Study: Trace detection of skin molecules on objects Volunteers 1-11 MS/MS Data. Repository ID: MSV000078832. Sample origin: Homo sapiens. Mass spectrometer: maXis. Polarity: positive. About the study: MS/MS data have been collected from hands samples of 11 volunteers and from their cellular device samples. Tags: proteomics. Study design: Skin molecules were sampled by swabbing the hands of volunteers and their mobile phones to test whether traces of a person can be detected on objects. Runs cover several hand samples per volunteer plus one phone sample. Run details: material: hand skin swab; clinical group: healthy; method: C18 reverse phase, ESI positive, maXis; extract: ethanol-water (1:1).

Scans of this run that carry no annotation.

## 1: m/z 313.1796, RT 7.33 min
313.178 | 1.00
311.165 | 0.57
135.043 | 0.17
161.096 | 0.16
162.103 | 0.07
255.104 | 0.05
177.053 | 0.04
136.044 | 0.04
257.173 | 0.04
105.032 | 0.03

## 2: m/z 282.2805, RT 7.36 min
282.282 | 1.00
265.258 | 0.34
123.117 | 0.34
111.064 | 0.33
247.238 | 0.33
149.131 | 0.32
157.161 | 0.32
135.117 | 0.32
139.130 | 0.30
193.077 | 0.28

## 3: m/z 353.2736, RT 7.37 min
313.180 | 1.00
338.342 | 0.58
99.063 | 0.55
351.251 | 0.46
339.725 | 0.42
121.102 | 0.39
139.154 | 0.35
314.178 | 0.35
135.127 | 0.35
309.203 | 0.33

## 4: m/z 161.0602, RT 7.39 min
161.057 | 1.00
133.065 | 0.36
138.023 | 0.36
118.040 | 0.29
82.982 | 0.26
115.962 | 0.24
105.074 | 0.19
131.859 | 0.04

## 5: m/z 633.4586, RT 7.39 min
633.454 | 1.00
353.270 | 0.19
520.974 | 0.17
614.369 | 0.15
617.232 | 0.14
305.263 | 0.14
278.698 | 0.14
470.749 | 0.14
348.264 | 0.13
250.180 | 0.13

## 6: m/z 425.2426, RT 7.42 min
384.193 | 1.00
385.193 | 0.31
319.203 | 0.20
319.150 | 0.18
313.204 | 0.17
293.137 | 0.16
135.054 | 0.15
288.203 | 0.15
423.378 | 0.15
365.215 | 0.14

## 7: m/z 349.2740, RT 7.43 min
349.272 | 1.00
179.070 | 0.12
103.019 | 0.10
318.170 | 0.10
319.181 | 0.09
347.228 | 0.08
347.266 | 0.08
210.091 | 0.07
290.188 | 0.07
236.137 | 0.06

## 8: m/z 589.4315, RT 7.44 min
589.430 | 1.00
300.200 | 0.17
563.917 | 0.17
301.145 | 0.16
232.098 | 0.16
587.385 | 0.16
557.329 | 0.15
585.871 | 0.15
287.187 | 0.15
403.225 | 0.14

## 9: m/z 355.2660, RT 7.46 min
331.303 | 1.00
313.173 | 0.91
216.127 | 0.65
353.153 | 0.65
338.347 | 0.55
181.161 | 0.51
96.090 | 0.44
147.080 | 0.44
220.922 | 0.44
314.283 | 0.41

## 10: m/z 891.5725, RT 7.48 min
891.569 | 1.00
87.042 | 0.12
770.927 | 0.12
412.818 | 0.10
468.760 | 0.10
534.771 | 0.10
284.293 | 0.09
586.777 | 0.09
591.295 | 0.09
889.614 | 0.09

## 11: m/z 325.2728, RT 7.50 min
325.272 | 1.00
97.105 | 0.22
283.284 | 0.19
235.959 | 0.18
289.325 | 0.17
304.238 | 0.17
137.133 | 0.17
153.086 | 0.17
303.285 | 0.17
309.286 | 0.17

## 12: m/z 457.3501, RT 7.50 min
457.350 | 1.00
268.088 | 0.10
368.250 | 0.09
157.051 | 0.09
430.786 | 0.09
85.106 | 0.08
339.236 | 0.08
317.390 | 0.08
389.113 | 0.08
343.163 | 0.07

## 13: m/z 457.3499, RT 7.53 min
457.351 | 1.00
403.218 | 0.11
283.261 | 0.10
99.079 | 0.10
111.044 | 0.09
313.276 | 0.09
392.144 | 0.09
315.187 | 0.09
411.975 | 0.09
207.018 | 0.08

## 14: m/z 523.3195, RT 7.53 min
102.072 | 1.00
88.054 | 0.97
458.058 | 0.87
359.261 | 0.80
313.209 | 0.78
325.215 | 0.77
304.888 | 0.68
421.234 | 0.67
520.809 | 0.67
240.108 | 0.65

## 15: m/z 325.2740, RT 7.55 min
325.273 | 1.00
262.034 | 0.22
282.134 | 0.22
95.083 | 0.21
108.043 | 0.19
263.242 | 0.18
161.140 | 0.16
267.256 | 0.15
98.005 | 0.13
214.919 | 0.13

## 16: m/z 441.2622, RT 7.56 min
99.116 | 1.00
361.335 | 0.89
222.110 | 0.81
85.104 | 0.78
439.307 | 0.66
377.336 | 0.64
266.241 | 0.61
288.902 | 0.58
329.678 | 0.58
225.164 | 0.56

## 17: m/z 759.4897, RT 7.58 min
759.489 | 1.00
750.280 | 0.44
191.028 | 0.40
486.173 | 0.38
408.896 | 0.37
716.996 | 0.37
757.478 | 0.36
741.860 | 0.34
90.974 | 0.33
406.343 | 0.32

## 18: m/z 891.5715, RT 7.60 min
891.566 | 1.00
888.264 | 0.41
508.343 | 0.39
724.381 | 0.37
478.786 | 0.34
763.248 | 0.32
557.339 | 0.31
371.203 | 0.30
444.285 | 0.30
617.378 | 0.30

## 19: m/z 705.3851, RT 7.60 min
705.389 | 1.00
406.337 | 0.88
325.272 | 0.79
529.326 | 0.58
665.689 | 0.58
226.954 | 0.52
471.840 | 0.47
527.753 | 0.46
146.187 | 0.45
587.457 | 0.44

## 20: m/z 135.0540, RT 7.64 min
135.053 | 1.00
115.960 | 0.07

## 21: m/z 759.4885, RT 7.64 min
759.485 | 1.00
757.391 | 0.26
757.681 | 0.26
102.070 | 0.24
356.859 | 0.22
525.362 | 0.21
323.213 | 0.19
718.510 | 0.18
177.107 | 0.18
133.086 | 0.17

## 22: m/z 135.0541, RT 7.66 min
135.053 | 1.00
128.054 | 0.09
115.964 | 0.09
125.009 | 0.08
117.956 | 0.04

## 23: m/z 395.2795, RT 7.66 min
395.274 | 1.00
229.190 | 0.27
158.978 | 0.25
252.236 | 0.19
393.235 | 0.19
296.925 | 0.18
258.849 | 0.15
393.207 | 0.14
300.931 | 0.13
382.911 | 0.12

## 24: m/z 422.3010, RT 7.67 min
321.214 | 1.00
326.274 | 0.89
301.884 | 0.81
171.139 | 0.74
216.911 | 0.70
256.105 | 0.65
393.338 | 0.65
331.210 | 0.61
255.128 | 0.58
283.783 | 0.58

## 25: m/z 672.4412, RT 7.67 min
672.437 | 1.00
188.109 | 0.28
264.127 | 0.25
227.144 | 0.23
460.277 | 0.23
669.316 | 0.23
226.952 | 0.22
402.295 | 0.21
548.816 | 0.21
289.135 | 0.20

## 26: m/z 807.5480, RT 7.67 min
807.542 | 1.00
301.210 | 0.36
264.926 | 0.34
605.775 | 0.33
803.609 | 0.32
309.268 | 0.28
761.034 | 0.28
134.999 | 0.27
300.906 | 0.26
804.512 | 0.26

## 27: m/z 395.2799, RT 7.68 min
395.276 | 1.00
393.257 | 0.09
391.781 | 0.09
114.057 | 0.08
393.290 | 0.08
349.392 | 0.07
186.989 | 0.07
389.136 | 0.07
235.126 | 0.06
353.279 | 0.06

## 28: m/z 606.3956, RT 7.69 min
606.390 | 1.00
603.443 | 0.45
604.449 | 0.40
329.193 | 0.20
235.131 | 0.18
200.863 | 0.16
349.274 | 0.15
378.383 | 0.15
250.184 | 0.14
395.284 | 0.13

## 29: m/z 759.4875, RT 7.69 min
241.049 | 1.00
158.968 | 0.94
696.623 | 0.92
656.922 | 0.90
216.914 | 0.88
678.962 | 0.88
352.294 | 0.84
759.483 | 0.84
739.316 | 0.82
555.382 | 0.80

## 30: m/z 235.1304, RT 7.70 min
235.134 | 1.00
151.143 | 0.42
207.834 | 0.40
151.116 | 0.35
124.035 | 0.32
177.086 | 0.26

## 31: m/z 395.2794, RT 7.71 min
395.280 | 1.00
373.213 | 0.19
393.129 | 0.19
393.322 | 0.19
146.911 | 0.18
264.198 | 0.18
356.236 | 0.18
107.067 | 0.17
362.790 | 0.16
393.216 | 0.16

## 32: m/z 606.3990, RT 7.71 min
606.399 | 1.00
603.449 | 0.53
604.450 | 0.52
595.389 | 0.24
243.945 | 0.19
386.289 | 0.18
131.065 | 0.17
219.126 | 0.17
234.081 | 0.16
307.173 | 0.15

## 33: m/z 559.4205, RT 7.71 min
559.414 | 1.00
301.214 | 0.49
557.624 | 0.32
334.196 | 0.30
328.667 | 0.28
514.654 | 0.28
302.215 | 0.27
512.319 | 0.27
90.982 | 0.25
333.182 | 0.25

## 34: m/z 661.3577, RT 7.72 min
661.357 | 1.00
628.913 | 0.56
512.297 | 0.38
571.396 | 0.36
301.207 | 0.36
287.127 | 0.35
161.117 | 0.33
325.140 | 0.33
528.859 | 0.32
629.235 | 0.31

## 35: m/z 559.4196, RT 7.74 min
559.414 | 1.00
511.820 | 0.12
243.187 | 0.11
301.217 | 0.10
372.963 | 0.10
302.226 | 0.10
511.338 | 0.10
89.058 | 0.09
286.995 | 0.09
403.716 | 0.08

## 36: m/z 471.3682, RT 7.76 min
471.366 | 1.00
352.324 | 0.14
360.326 | 0.13
383.803 | 0.12
423.273 | 0.11
335.255 | 0.10
406.339 | 0.10
158.961 | 0.09
406.274 | 0.09
336.917 | 0.08

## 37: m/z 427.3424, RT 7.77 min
427.340 | 1.00
425.288 | 0.13
115.113 | 0.12
165.079 | 0.11
158.966 | 0.09
226.946 | 0.08
185.126 | 0.08
319.295 | 0.08
341.687 | 0.08
149.128 | 0.08

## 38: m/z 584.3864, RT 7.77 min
584.385 | 1.00
582.401 | 0.52
582.344 | 0.37
112.004 | 0.32
133.076 | 0.32
572.260 | 0.32
279.833 | 0.30
225.176 | 0.29
518.337 | 0.27
574.370 | 0.27

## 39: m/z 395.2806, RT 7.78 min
395.282 | 1.00
119.008 | 0.19
189.018 | 0.18
317.666 | 0.18
178.136 | 0.17
133.097 | 0.16
132.126 | 0.15
381.031 | 0.15
378.329 | 0.14
200.863 | 0.13

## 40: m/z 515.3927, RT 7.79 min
515.395 | 1.00
467.298 | 0.14
468.055 | 0.11
507.877 | 0.09
404.812 | 0.08
232.129 | 0.08
513.354 | 0.08
309.226 | 0.07
395.234 | 0.07
483.336 | 0.07

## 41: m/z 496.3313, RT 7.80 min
496.335 | 1.00
445.800 | 0.19
493.777 | 0.18
494.343 | 0.18
305.263 | 0.17
300.296 | 0.16
485.832 | 0.16
494.232 | 0.16
233.066 | 0.16
426.327 | 0.15

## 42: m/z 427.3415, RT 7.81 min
427.339 | 1.00
425.293 | 0.23
317.064 | 0.10
158.969 | 0.08
90.976 | 0.08
321.225 | 0.08
365.032 | 0.07
419.379 | 0.07
334.305 | 0.07
351.347 | 0.07

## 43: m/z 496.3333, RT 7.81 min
496.327 | 1.00
226.960 | 0.18
177.112 | 0.15
494.515 | 0.12
102.066 | 0.12
445.796 | 0.10
385.340 | 0.09
413.328 | 0.09
494.320 | 0.09
494.825 | 0.09

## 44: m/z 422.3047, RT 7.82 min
422.304 | 1.00
354.066 | 0.40
359.302 | 0.34
387.221 | 0.34
172.203 | 0.32
295.194 | 0.31
231.127 | 0.31
288.936 | 0.30
130.122 | 0.28
405.352 | 0.28

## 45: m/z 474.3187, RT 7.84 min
474.313 | 1.00
406.324 | 0.60
471.372 | 0.46
361.333 | 0.26
360.322 | 0.23
407.342 | 0.23
89.066 | 0.18
162.187 | 0.17
125.098 | 0.15
222.145 | 0.15

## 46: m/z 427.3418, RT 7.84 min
427.341 | 1.00
425.281 | 0.47
307.180 | 0.17
318.191 | 0.16
338.350 | 0.15
371.720 | 0.14
406.711 | 0.14
297.199 | 0.14
422.982 | 0.14
133.088 | 0.13

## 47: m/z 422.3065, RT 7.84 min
226.973 | 1.00
248.175 | 0.78
331.323 | 0.76
81.069 | 0.72
360.233 | 0.69
295.186 | 0.66
263.165 | 0.60
394.360 | 0.60
420.271 | 0.52
240.919 | 0.50

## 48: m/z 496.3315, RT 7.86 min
496.329 | 1.00
226.954 | 0.38
494.311 | 0.23
90.976 | 0.15
485.341 | 0.14
121.013 | 0.14
155.096 | 0.14
243.126 | 0.13
133.081 | 0.12
344.270 | 0.12

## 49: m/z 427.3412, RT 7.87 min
427.341 | 1.00
338.345 | 0.33
289.295 | 0.15
425.295 | 0.14
425.236 | 0.14
257.080 | 0.13
177.115 | 0.12
301.200 | 0.12
339.225 | 0.11
90.976 | 0.11

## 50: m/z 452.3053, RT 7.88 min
452.304 | 1.00
89.056 | 0.22
450.321 | 0.15
232.129 | 0.15
134.090 | 0.15
345.925 | 0.15
155.101 | 0.14
241.154 | 0.14
339.280 | 0.14
381.322 | 0.14

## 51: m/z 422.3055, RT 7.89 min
422.299 | 1.00
368.304 | 0.21
203.045 | 0.16
381.236 | 0.15
342.184 | 0.15
163.143 | 0.14
339.185 | 0.14
281.136 | 0.13
311.146 | 0.10
420.324 | 0.10

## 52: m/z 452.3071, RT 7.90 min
452.301 | 1.00
436.252 | 0.21
450.315 | 0.20
449.302 | 0.19
384.275 | 0.18
191.036 | 0.17
211.003 | 0.17
384.341 | 0.17
382.324 | 0.16
370.291 | 0.15

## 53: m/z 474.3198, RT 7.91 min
474.316 | 1.00
407.330 | 0.48
406.324 | 0.41
472.364 | 0.40
406.351 | 0.29
472.336 | 0.26
361.326 | 0.24
471.366 | 0.21
254.142 | 0.20
89.061 | 0.20

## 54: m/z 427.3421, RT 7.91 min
427.344 | 1.00
210.183 | 0.12
419.411 | 0.12
221.185 | 0.12
267.174 | 0.11
329.035 | 0.09
296.325 | 0.09
315.229 | 0.09
263.229 | 0.09
338.341 | 0.09

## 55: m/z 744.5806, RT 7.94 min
744.584 | 1.00
360.328 | 0.85
89.056 | 0.67
303.164 | 0.60
133.083 | 0.58
280.969 | 0.58
265.169 | 0.56
289.941 | 0.52
441.285 | 0.52
741.000 | 0.50

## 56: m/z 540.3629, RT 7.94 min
406.358 | 1.00
387.259 | 0.98
336.910 | 0.91
135.061 | 0.87
419.212 | 0.79
537.355 | 0.77
477.777 | 0.71
162.935 | 0.68
407.330 | 0.68
538.300 | 0.68

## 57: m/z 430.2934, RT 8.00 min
430.288 | 1.00
226.950 | 0.37
388.273 | 0.28
157.006 | 0.28
273.255 | 0.21
158.959 | 0.21
427.333 | 0.21
235.217 | 0.20
383.328 | 0.19
428.312 | 0.19

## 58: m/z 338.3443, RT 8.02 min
338.344 | 1.00
121.104 | 0.35
135.131 | 0.34
114.093 | 0.33
153.126 | 0.33
263.193 | 0.33
321.314 | 0.32
113.088 | 0.29
129.125 | 0.29
111.078 | 0.29

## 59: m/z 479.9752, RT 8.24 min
479.969 | 1.00
106.948 | 0.24
449.246 | 0.24
472.752 | 0.22
226.943 | 0.21
256.965 | 0.19
386.372 | 0.18
81.033 | 0.17
133.088 | 0.17
478.321 | 0.17

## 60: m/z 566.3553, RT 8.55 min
532.357 | 1.00
532.865 | 0.47
226.952 | 0.23
533.355 | 0.20
533.858 | 0.18
90.976 | 0.15
158.961 | 0.15
430.912 | 0.12
188.106 | 0.12
531.368 | 0.11
